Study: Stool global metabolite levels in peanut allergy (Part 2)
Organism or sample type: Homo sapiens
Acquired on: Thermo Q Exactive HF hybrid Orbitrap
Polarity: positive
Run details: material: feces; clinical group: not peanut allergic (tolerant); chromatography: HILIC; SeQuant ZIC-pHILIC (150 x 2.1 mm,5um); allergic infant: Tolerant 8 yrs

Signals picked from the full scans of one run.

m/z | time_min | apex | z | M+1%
277.1410 | 8.98 | 1.9e5 | - | -
341.1724 | 8.98 | 1.7e5 | - | -
206.1032 | 9.00 | 5.6e5 | - | -
239.1037 | 9.00 | 4.3e5 | - | -
113.0349 | 9.00 | 3.4e5 | - | -
242.1010 | 9.00 | 3.4e5 | - | -
272.1326 | 9.00 | 2.8e5 | - | -
285.1494 | 9.00 | 2.2e5 | - | -
302.1331 | 9.00 | 2.0e5 | - | -
123.0407 | 9.00 | 1.7e5 | - | -
103.1236 | 9.00 | 1.7e5 | - | -
213.0995 | 9.00 | 1.6e5 | - | -
342.1380 | 9.02 | 8.0e5 | 1 | 9
131.0838 | 9.02 | 7.4e5 | - | -
113.0353 | 9.02 | 4.5e5 | - | -
328.1486 | 9.02 | 2.2e5 | - | -
170.0930 | 9.02 | 2.1e5 | - | -
372.1847 | 9.02 | 2.1e5 | - | -
250.0733 | 9.02 | 1.8e5 | - | -
259.1639 | 9.02 | 1.6e5 | - | -
336.2014 | 9.02 | 1.5e5 | - | -
297.1460 | 9.02 | 1.5e5 | - | -
150.0589 | 9.05 | 6.3e5 | - | -
189.1242 | 9.05 | 3.6e5 | - | -
72.0926 | 9.05 | 3.6e5 | - | -
285.1460 | 9.05 | 3.5e5 | - | -
242.1035 | 9.05 | 3.5e5 | - | -
454.1903 | 9.05 | 3.1e5 | - | -
130.1400 | 9.05 | 2.5e5 | - | -
118.3687 | 9.05 | 2.3e5 | - | -
127.1234 | 9.05 | 2.2e5 | - | -
318.1672 | 9.05 | 2.1e5 | - | -
163.1332 | 9.05 | 2.0e5 | - | -
372.1887 | 9.05 | 1.9e5 | - | -
219.1059 | 9.05 | 1.6e5 | - | -
235.1103 | 9.05 | 1.6e5 | - | -
128.0710 | 9.05 | 1.5e5 | - | -
152.0687 | 9.05 | 1.4e5 | - | -
117.7820 | 9.08 | 6.8e5 | - | -
347.0931 | 9.08 | 6.2e5 | - | -
172.1084 | 9.08 | 4.0e5 | - | -
129.7343 | 9.08 | 3.4e5 | - | -
202.1065 | 9.08 | 2.3e5 | - | -
198.1974 | 9.08 | 1.8e5 | - | -
260.1957 | 9.08 | 1.4e5 | - | -
159.1134 | 9.10 | 6.9e5 | - | -
342.1411 | 9.10 | 6.0e5 | - | -
250.0753 | 9.10 | 3.4e5 | - | -
339.1748 | 9.10 | 3.3e5 | - | -
77.0919 | 9.10 | 3.2e5 | - | -
171.1135 | 9.10 | 3.1e5 | - | -
130.4401 | 9.10 | 3.0e5 | - | -
190.1081 | 9.10 | 2.3e5 | - | -
250.1298 | 9.10 | 1.7e5 | - | -
118.3913 | 9.13 | 3.3e5 | - | -
80.0373 | 9.13 | 2.3e5 | - | -
118.3688 | 9.13 | 2.0e5 | - | -
85.0850 | 9.13 | 1.8e5 | - | -
118.3923 | 9.16 | 5.8e5 | - | -
347.0965 | 9.16 | 5.3e5 | - | -
442.1950 | 9.16 | 5.0e5 | - | -
316.1404 | 9.16 | 3.5e5 | - | -
339.1780 | 9.16 | 3.3e5 | - | -
198.1958 | 9.16 | 2.7e5 | - | -
172.1086 | 9.16 | 2.6e5 | - | -
341.1324 | 9.16 | 2.3e5 | - | -
96.0814 | 9.16 | 2.0e5 | - | -
203.0528 | 9.16 | 1.9e5 | - | -
245.1136 | 9.16 | 1.6e5 | - | -
133.0976 | 9.16 | 1.6e5 | - | -
77.9368 | 9.16 | 1.6e5 | - | -
118.0408 | 9.18 | 5.0e5 | - | -
224.0562 | 9.18 | 4.6e5 | - | -
224.0544 | 9.18 | 4.2e5 | - | -
117.7831 | 9.18 | 4.0e5 | - | -
162.0553 | 9.18 | 3.8e5 | - | -
335.1830 | 9.18 | 3.4e5 | - | -
341.1357 | 9.18 | 2.9e5 | - | -
117.8055 | 9.18 | 2.7e5 | - | -
119.0660 | 9.18 | 2.5e5 | - | -
235.1655 | 9.18 | 2.0e5 | - | -
115.0507 | 9.20 | 6.5e5 | - | -
274.0907 | 9.20 | 5.9e5 | - | -
118.0400 | 9.20 | 5.8e5 | - | -
118.0729 | 9.20 | 4.8e5 | - | -
442.1902 | 9.20 | 4.7e5 | - | -
104.0713 | 9.20 | 4.7e5 | - | -
150.0589 | 9.20 | 4.6e5 | - | -
335.1799 | 9.20 | 3.0e5 | - | -
250.1408 | 9.20 | 2.7e5 | - | -
231.1706 | 9.20 | 2.6e5 | - | -
143.0703 | 9.20 | 2.4e5 | - | -
72.0708 | 9.20 | 2.3e5 | - | -
316.1374 | 9.20 | 2.2e5 | - | -
156.0771 | 9.20 | 2.1e5 | - | -
232.1188 | 9.20 | 2.0e5 | - | -
203.0537 | 9.20 | 1.9e5 | - | -
190.1066 | 9.20 | 1.8e5 | - | -
367.1517 | 9.20 | 1.6e5 | - | -
96.2191 | 9.20 | 1.4e5 | - | -
